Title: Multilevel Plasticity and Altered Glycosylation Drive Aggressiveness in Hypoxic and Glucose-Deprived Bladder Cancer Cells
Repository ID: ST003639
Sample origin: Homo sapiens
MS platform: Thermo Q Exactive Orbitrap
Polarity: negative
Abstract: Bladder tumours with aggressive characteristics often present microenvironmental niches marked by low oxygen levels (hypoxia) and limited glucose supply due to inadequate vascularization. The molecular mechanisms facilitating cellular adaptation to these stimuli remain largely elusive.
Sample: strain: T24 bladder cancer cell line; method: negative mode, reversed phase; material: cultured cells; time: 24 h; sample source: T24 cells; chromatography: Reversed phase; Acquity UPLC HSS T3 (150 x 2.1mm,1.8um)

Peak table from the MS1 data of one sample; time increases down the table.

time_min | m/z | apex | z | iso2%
4.52 | 323.8597 | 1.1e5 | - | -
4.52 | 454.8222 | 1.0e5 | - | -
4.52 | 227.1293 | 8.5e4 | - | -
4.52 | 307.9381 | 7.2e4 | - | -
4.52 | 123.0080 | 6.1e4 | - | -
4.54 | 203.9369 | 1.8e5 | - | -
4.54 | 196.9211 | 1.5e5 | - | -
4.54 | 176.9689 | 7.3e4 | - | -
4.56 | 176.9611 | 1.6e5 | - | -
4.56 | 191.9286 | 1.4e5 | - | -
4.56 | 483.8084 | 1.3e5 | - | -
4.56 | 405.8655 | 9.8e4 | - | -
4.56 | 285.9096 | 7.1e4 | - | -
4.56 | 418.8961 | 6.7e4 | - | -
4.56 | 218.9314 | 6.4e4 | - | -
4.58 | 152.0348 | 5.9e5 | - | -
4.58 | 222.9136 | 4.7e5 | - | -
4.58 | 354.8682 | 1.8e5 | - | -
4.58 | 376.8142 | 1.6e5 | - | -
4.58 | 403.8327 | 1.1e5 | - | -
4.58 | 128.9588 | 8.8e4 | - | -
4.58 | 316.8703 | 8.0e4 | - | -
4.58 | 222.8996 | 8.0e4 | - | -
4.58 | 326.8435 | 6.8e4 | - | -
4.58 | 290.8045 | 6.5e4 | - | -
4.58 | 152.8945 | 6.2e4 | - | -
4.60 | 491.1213 | 4.4e5 | - | -
4.60 | 342.8452 | 3.5e5 | - | -
4.60 | 230.9867 | 9.2e4 | - | -
4.60 | 332.7957 | 8.5e4 | - | -
4.60 | 189.8700 | 6.8e4 | - | -
4.60 | 240.8304 | 6.2e4 | - | -
4.60 | 371.8705 | 6.0e4 | - | -
4.63 | 464.8235 | 9.0e4 | - | -
4.65 | 175.8734 | 9.6e4 | - | -
4.65 | 159.9817 | 6.5e4 | - | -
4.67 | 241.9110 | 2.3e5 | - | -
4.67 | 369.8732 | 1.0e5 | - | -
4.67 | 297.9318 | 7.5e4 | - | -
4.67 | 249.8699 | 5.8e4 | - | -
